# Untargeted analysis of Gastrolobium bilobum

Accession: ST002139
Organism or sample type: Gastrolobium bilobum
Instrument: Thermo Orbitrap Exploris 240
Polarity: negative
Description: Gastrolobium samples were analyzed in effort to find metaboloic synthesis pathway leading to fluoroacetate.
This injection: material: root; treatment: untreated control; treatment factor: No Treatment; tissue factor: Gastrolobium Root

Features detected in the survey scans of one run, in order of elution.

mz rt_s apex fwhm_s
587.159 127 6.0e4 1
99.009 127 5.2e4 1
184.984 127 4.9e4 2
188.888 127 4.9e4 1
307.052 127 4.4e4 2
245.034 127 5.7e5 1
172.023 127 3.8e5 1
189.013 127 2.7e5 1
236.078 127 2.4e5 1
231.060 127 2.0e5 1
240.010 127 1.2e5 1
244.963 128 5.4e5 1
118.051 128 1.8e5 3
68.996 128 1.5e5 2
344.979 128 9.2e4 4
168.989 128 8.5e4 3
290.969 128 8.4e4 1
317.079 128 7.4e4 1
305.013 128 5.3e4 2
100.934 128 5.0e4 6
405.065 128 1.8e5 1
203.067 128 1.1e5 1
288.031 128 8.6e4 1
422.055 128 6.8e4 1
312.087 128 6.7e4 1
141.936 128 4.9e4 4
162.987 128 4.8e4 3
258.071 128 1.3e5 1
230.941 128 7.2e4 3
231.912 128 5.1e4 1
162.893 128 4.3e4 2
243.035 128 1.4e5 1
175.942 128 9.8e4 2
373.084 128 9.0e4 1
189.946 128 5.6e4 1
231.951 128 5.3e4 1
215.937 128 4.4e4 2
132.041 128 3.4e5 1
351.102 128 1.2e5 1
157.931 128 1.1e5 2
311.022 128 7.3e4 1
225.049 128 6.5e4 1
142.945 128 5.4e4 3
329.083 128 2.1e5 1
231.944 128 1.1e5 4
397.070 128 8.9e4 1
159.078 128 2.0e5 1
115.004 128 1.9e5 2
229.023 128 9.7e4 1
129.019 128 9.3e4 5
192.023 128 5.7e4 2
315.042 129 5.4e5 1
223.061 129 5.2e5 2
317.010 129 1.9e5 1
317.980 129 1.8e5 1
175.061 129 1.6e5 2
135.019 129 1.3e5 1
404.028 129 1.0e5 1
431.012 129 9.4e4 1
517.060 129 7.8e4 1
269.980 129 7.3e4 1
449.073 129 6.7e4 1
353.069 129 4.0e5 1
363.025 129 3.0e5 1
239.065 129 1.9e5 3
297.032 129 1.5e5 1
439.117 129 1.5e5 1
393.101 129 1.0e5 1
401.141 129 9.8e4 1
116.929 129 9.6e4 5
273.020 129 9.3e4 3
507.105 129 8.8e4 1
96.970 129 7.7e4 7
234.935 129 6.2e4 2
357.103 129 6.1e4 1
194.989 129 5.8e4 10
297.985 129 5.0e4 4
473.162 129 2.3e5 2
251.005 129 1.0e5 2
421.057 129 8.1e4 1
301.055 129 7.6e4 1
189.005 129 5.7e4 2
216.024 129 3.0e5 2
267.021 129 2.1e5 2
217.083 129 1.0e5 1
323.028 129 6.5e4 1
287.050 129 7.5e4 2
339.962 129 7.0e4 2
344.964 129 6.0e4 1
230.971 129 1.1e5 2
335.008 129 8.5e4 1
276.976 129 6.1e4 2
144.992 129 4.7e4 1
455.102 129 7.0e4 1
197.963 129 5.5e4 1
144.924 129 4.6e4 6
68.996 130 1.5e5 3
311.110 130 1.3e5 2
146.966 130 1.2e5 1
377.086 130 4.6e4 1
